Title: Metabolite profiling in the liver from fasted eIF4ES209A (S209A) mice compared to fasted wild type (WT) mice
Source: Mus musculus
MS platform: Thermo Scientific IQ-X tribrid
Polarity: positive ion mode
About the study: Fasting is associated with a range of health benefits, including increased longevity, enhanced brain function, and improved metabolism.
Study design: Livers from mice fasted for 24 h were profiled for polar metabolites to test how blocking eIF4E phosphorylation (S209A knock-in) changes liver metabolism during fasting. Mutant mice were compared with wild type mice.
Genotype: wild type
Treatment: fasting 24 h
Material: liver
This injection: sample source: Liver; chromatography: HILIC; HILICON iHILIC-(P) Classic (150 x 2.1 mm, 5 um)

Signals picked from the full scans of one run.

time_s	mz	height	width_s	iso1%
97	286.129	6.0e5	6	-
98	583.324	2.5e6	9	32
98	601.335	1.0e6	7	31
98	406.201	8.4e5	7	16
98	341.305	6.5e5	9	25
100	531.310	3.6e6	9	30
100	514.283	3.0e6	7	30
100	279.093	2.1e6	7	21
100	226.180	1.5e6	7	-
100	244.191	1.3e6	6	-
100	650.439	6.5e5	9	42
101	265.155	1.5e6	6	15
101	188.074	1.3e6	6	-
101	555.293	8.2e5	9	28
102	526.293	9.5e6	7	29
102	146.118	5.3e6	7	-
102	231.170	4.1e6	6	10
102	703.575	3.7e6	9	43
102	180.102	3.6e6	6	-
102	595.349	1.2e6	7	44
102	217.155	7.3e5	7	-
102	701.559	7.2e5	9	40
104	502.293	5.4e6	7	26
104	482.324	3.6e6	7	26
104	232.137	1.0e6	7	-
104	86.096	9.8e5	7	-
104	476.374	8.9e5	7	30
104	176.074	8.4e5	6	-
104	580.361	8.1e5	7	31
104	216.196	6.0e5	6	-
105	480.278	6.8e6	13	28
105	480.309	5.1e6	7	24
105	454.389	3.8e6	7	30
105	452.374	1.8e6	7	30
105	164.074	1.5e6	6	-
105	132.102	1.2e6	7	-
105	432.281	7.7e5	7	-
105	450.270	7.1e5	7	20
107	533.326	1.2e7	7	30
107	448.342	8.2e6	7	28
107	428.374	7.7e6	7	26
107	516.299	5.1e6	9	27
107	498.288	4.2e6	13	28
107	478.293	2.8e6	9	27
107	462.268	2.3e6	9	30
107	203.139	1.5e6	7	-
107	552.402	1.2e6	7	30
107	450.358	1.1e6	7	31
107	388.255	8.0e5	7	-
107	995.598	5.8e5	7	52
108	426.358	2.1e7	7	27
108	424.342	1.7e7	7	27
108	454.293	8.8e6	7	24
108	538.387	1.9e6	7	35
108	446.327	1.7e6	7	28
108	550.387	1.1e6	9	33
108	356.280	8.6e5	7	20
108	969.583	7.9e5	7	56
108	414.358	7.0e5	9	31
110	524.371	9.2e7	9	29
110	568.340	4.4e7	7	33
110	400.342	2.3e7	7	24
110	422.327	1.4e6	7	21
110	233.915	8.0e5	7	-
110	344.228	7.8e5	6	-
110	548.370	7.6e5	9	30
110	300.290	6.3e5	7	20
110	184.073	5.7e5	13	-
110	216.123	5.6e5	7	-
111	544.340	3.8e7	9	30
111	398.327	4.3e6	9	25
111	300.202	6.7e5	7	-
112	522.355	3.7e7	12	27
112	542.324	1.3e6	12	32
114	520.340	9.4e7	10	29
114	510.355	5.4e6	10	28
114	396.311	1.2e6	9	34
114	196.097	7.8e5	7	-
115	991.671	5.0e7	7	55
115	239.149	1.2e6	7	-
115	110.185	1.2e6	7	-
115	508.340	8.2e5	10	32
115	110.187	7.5e5	7	-
115	478.330	6.8e5	10	27
115	110.296	6.0e5	7	-
117	496.340	4.3e8	10	27
117	518.323	5.6e6	10	27
117	372.311	4.0e6	9	22
117	989.656	2.0e6	7	46
117	124.084	1.9e6	10	-
117	104.107	1.0e6	14	-
117	548.300	9.5e5	10	24
118	494.325	9.0e6	9	27
118	370.296	3.1e6	9	19
118	482.360	2.6e6	9	20
118	162.058	1.4e6	7	-
120	482.324	2.9e6	10	28
120	442.353	1.2e6	9	27
120	368.280	1.1e6	7	-
120	534.296	8.7e5	12	28
120	707.428	7.5e5	12	42
121	468.309	2.9e6	9	24
121	195.123	2.1e6	7	8
121	343.296	2.1e6	7	18
121	104.071	1.8e6	10	8
121	440.337	9.5e5	9	29
121	540.366	6.9e5	7	24
121	347.222	6.1e5	6	-
123	344.280	3.1e6	9	21
123	295.165	1.5e6	9	17
123	203.139	1.4e6	9	11
123	416.338	1.2e6	7	26
123	298.347	7.4e5	9	20
124	144.982	2.2e6	36	4
124	233.915	1.2e6	22	-
124	235.913	1.1e6	22	-
124	342.264	9.6e5	7	19
125	149.074	4.1e6	7	5
125	134.081	4.0e6	7	-
125	130.086	1.9e6	6	-
125	261.127	1.5e6	7	13
125	279.138	1.4e6	7	-
125	308.171	9.2e5	6	-
125	182.092	8.2e5	6	-
125	414.322	7.4e5	9	27
125	443.233	6.1e5	10	27
125	229.084	5.8e5	6	-
127	233.150	1.6e6	9	10
127	116.071	1.1e6	7	-
127	200.128	8.5e5	6	-
128	316.249	3.6e6	6	18
128	229.155	2.7e6	10	10
128	151.097	1.8e6	6	-
128	386.291	1.6e6	6	20
128	98.071	1.2e6	7	-
128	90.055	1.2e6	6	-
128	302.215	1.1e6	6	-
128	161.092	9.4e5	6	-
128	388.307	9.4e5	6	25
128	300.200	8.7e5	6	-
128	430.317	7.6e5	6	23
128	187.108	6.2e5	6	-
130	253.118	2.6e6	7	13
130	148.043	1.7e6	6	6
130	226.180	1.5e6	6	14
130	384.275	1.3e6	6	21
130	314.233	9.7e5	6	-
130	276.199	9.4e5	4	14
130	281.150	7.3e5	6	17
131	288.217	3.1e6	7	14
131	124.087	2.9e6	25	4
131	274.184	2.7e6	6	15
131	305.161	1.2e6	6	15
131	360.275	6.8e5	6	22
131	214.108	5.8e5	6	-
133	247.167	7.8e6	10	12
133	188.092	7.8e5	6	8
139	120.066	3.3e6	9	4
145	123.050	7.0e5	12	-
147	123.055	1.7e8	11	0
147	124.059	1.3e7	11	3
147	98.071	5.8e5	12	-
148	298.097	3.0e6	17	10
148	123.058	2.6e6	9	11
148	123.061	1.7e6	8	8
150	161.092	3.9e6	11	7
150	189.124	1.5e6	14	9
150	144.066	1.4e6	11	6
151	139.050	5.1e6	11	6
151	121.040	1.3e6	12	-
156	153.066	1.1e7	11	8
156	154.050	8.7e5	9	6
157	146.027	2.4e6	9	4
157	147.077	1.0e6	9	5
157	98.071	7.5e5	6	-
159	219.134	4.0e6	9	9
160	168.066	1.9e6	9	7
160	271.075	1.4e6	11	8
160	170.093	1.1e6	12	7
160	226.180	8.0e5	12	13
160	167.093	7.0e5	9	6
162	124.087	1.8e6	15	-
162	248.169	9.8e5	12	8
162	215.139	8.0e5	12	11
163	231.134	6.6e5	9	10
163	169.061	6.0e5	11	7
165	136.062	1.1e6	14	7
168	260.186	2.9e6	15	13
168	260.161	1.5e6	23	12
170	250.094	6.1e7	14	11
170	148.043	1.7e6	9	5
170	461.182	1.6e6	15	17
170	136.062	1.4e6	14	5
170	251.091	6.6e5	14	-
176	171.149	2.4e6	21	8
176	613.283	6.0e5	14	25
177	132.066	6.0e5	12	-
179	88.022	7.0e5	6	-
180	134.027	5.4e6	9	4
182	266.124	8.6e5	9	11
182	207.124	7.2e5	71	13
182	194.085	6.5e5	42	-
182	245.113	6.5e5	11	10
182	142.086	5.9e5	9	8
182	210.135	5.8e5	11	9
183	212.102	2.5e6	19	9
183	98.071	2.2e6	6	4
183	172.097	1.5e6	15	8
183	134.081	1.2e6	9	5
183	130.086	9.9e5	14	6
188	190.108	3.0e6	18	8
189	189.124	3.7e6	15	7
189	217.119	1.4e6	16	10
191	234.134	5.7e5	15	10
195	150.113	1.4e6	12	6
195	144.066	5.7e5	28	-
197	246.170	7.0e6	19	9
197	175.108	7.2e5	12	7
200	98.071	8.8e5	6	-
204	220.136	2.0e6	13	11
204	203.110	9.9e5	12	8
207	220.118	1.9e7	19	10
207	284.331	7.0e5	22	23
209	165.114	8.4e5	143	9
209	205.118	7.2e5	16	7
209	203.103	6.3e5	15	7
210	104.071	2.2e6	52	5
210	230.085	8.0e5	10	10
210	230.140	6.8e5	137	-
212	171.077	4.6e6	15	8
212	122.081	7.8e5	49	-
213	240.102	1.1e7	12	15
213	247.167	5.6e6	70	-
213	180.033	1.7e6	13	6
213	162.076	1.6e6	13	7
213	101.071	6.3e5	102	5
213	90.091	5.8e5	108	-
216	251.078	4.9e6	9	10
216	137.046	2.9e6	10	6
218	124.087	4.1e6	22	6
218	98.071	3.2e6	6	5
218	377.146	1.3e6	16	20
218	85.076	7.6e5	6	-
222	115.087	1.9e6	9	5
223	207.080	8.4e5	11	9
225	255.145	7.9e5	12	15
226	136.062	5.9e6	6	-
226	246.145	8.0e5	12	10
228	130.086	1.0e6	11	6
229	232.154	3.3e7	12	12
229	124.087	1.6e6	6	-
231	268.104	1.4e8	12	11
231	212.095	1.6e7	86	6
231	479.192	4.1e6	14	21
232	328.139	7.8e5	10	24
232	112.051	6.0e5	10	-
234	136.062	1.8e7	11	5
237	141.066	1.7e7	9	6
237	95.060	1.3e6	11	6
240	114.066	3.5e7	11	0
240	227.125	4.1e6	8	8
240	115.070	1.5e6	9	1
246	124.087	1.8e6	58	-
246	98.071	9.1e5	6	-
249	130.050	7.7e5	9	6
251	276.127	2.0e6	11	12
252	104.071	2.3e6	12	5
252	271.093	1.5e6	8	12
252	173.067	1.5e6	8	5
252	166.072	1.4e6	8	6
252	328.140	1.4e6	9	16
252	130.123	1.3e6	11	7
252	122.081	6.6e5	12	4
254	234.077	2.0e6	12	7
254	250.051	8.7e5	14	7
254	207.113	7.7e5	9	11
254	276.181	6.2e5	11	14
255	427.140	9.8e5	11	18
255	173.129	6.2e5	17	7
257	294.155	3.0e6	12	12
258	276.144	9.4e5	12	14
260	158.118	1.5e7	9	9
264	260.149	1.3e6	9	13
266	166.093	5.9e5	11	-
267	218.139	5.6e7	9	11
267	137.046	5.5e7	9	6
267	187.108	1.1e6	12	9
267	138.043	7.8e5	9	5
267	273.085	7.0e5	8	10
269	166.086	7.0e7	11	10
269	120.081	2.1e7	11	8
269	302.125	3.6e6	9	14
269	149.060	6.3e5	11	8
269	131.049	5.8e5	11	10
269	103.054	5.8e5	11	9
270	159.028	1.1e6	11	6
270	217.119	7.8e5	15	23
270	175.002	6.2e5	11	7
272	228.098	6.0e5	9	10
275	229.155	1.0e6	11	11
275	351.177	6.8e5	11	17
276	171.113	3.2e6	37	-
276	104.071	2.3e6	31	-
276	496.340	1.5e6	23	29
276	191.103	1.4e6	9	-
276	213.099	9.9e5	37	-
276	194.085	7.1e5	35	8
276	214.091	6.0e5	37	-
276	226.180	5.7e5	31	13
279	198.087	1.9e7	9	9
279	144.982	8.0e5	31	-
279	362.087	7.0e5	9	12
281	240.090	2.4e6	14	7
281	219.098	2.3e6	9	8
284	144.102	2.3e7	9	8
284	200.128	7.6e5	12	10
286	233.113	1.1e6	9	9
287	276.181	2.4e6	9	13
287	112.051	1.7e6	9	4
289	285.083	5.6e5	9	10
290	141.066	2.3e6	8	7
290	122.081	5.7e5	34	-
292	189.087	2.4e7	11	8
292	172.061	6.0e6	9	6
292	130.050	5.7e6	11	5
292	211.069	3.2e6	9	7
292	171.077	1.1e6	11	8
292	227.043	8.3e5	11	6
292	84.044	7.9e5	9	-
292	362.218	6.4e5	12	20
296	359.104	8.7e6	12	12
296	159.113	8.4e5	9	7
298	132.102	8.5e7	11	0
298	86.096	2.7e7	9	0
298	133.105	6.0e6	9	2
298	87.100	1.7e6	8	3
298	244.112	1.5e6	6	10
298	98.071	7.2e5	6	-
298	256.097	5.9e5	8	18
299	262.165	3.9e6	9	12
299	162.076	1.6e6	6	6
299	280.139	1.2e6	8	9
304	118.081	1.2e6	9	-
305	118.086	2.6e8	12	0
305	235.165	1.1e8	8	11
305	119.090	1.6e7	12	2
305	352.245	1.4e6	8	14
305	257.147	9.5e5	8	-
305	329.174	6.5e5	8	-
305	140.068	6.1e5	8	-
305	236.163	5.9e5	8	-
307	321.202	1.3e7	7	16
310	204.123	1.1e8	12	10
310	537.169	2.7e6	7	21
311	137.046	4.4e7	10	5
311	269.088	8.9e6	10	11
313	688.156	4.4e6	9	26
313	291.070	5.9e5	15	11
314	157.061	1.2e6	14	7
316	132.102	5.3e7	9	7
316	86.096	1.9e7	7	5
317	218.114	1.6e6	9	8
317	201.087	1.6e6	9	7
319	295.129	1.7e6	9	14
320	150.058	3.2e7	9	5
320	133.032	6.7e6	9	5
320	139.050	3.5e6	11	6
320	104.053	3.0e6	9	3
320	130.086	1.9e6	9	6
322	318.191	9.8e5	9	16
322	218.139	6.4e5	9	12
322	250.051	5.9e5	22	8
324	171.113	2.3e6	72	8
324	234.077	1.1e6	15	8
325	316.176	3.5e6	9	15
325	173.129	8.2e5	8	6
327	248.149	5.6e7	11	13
327	124.087	1.0e6	63	-
327	144.982	7.2e5	14	4
331	176.128	1.2e6	9	8
331	227.114	6.7e5	8	12
333	205.097	1.3e7	11	11
333	188.071	7.2e6	11	11
333	127.050	1.7e6	9	6
333	138.059	8.1e5	11	-
333	304.103	7.7e5	9	13
334	177.087	8.6e5	12	6
334	261.145	6.2e5	9	15
336	138.055	8.7e7	9	9
338	112.051	2.8e6	8	4
338	244.093	1.8e6	8	13
338	138.061	6.2e5	8	-
339	166.086	8.6e5	9	11
341	360.202	1.3e6	15	19
342	104.071	4.6e7	12	7
342	188.128	1.0e6	11	10
342	240.096	9.2e5	8	9
344	218.114	7.3e6	9	9
344	185.165	6.7e5	17	11
345	104.071	5.7e7	9	5
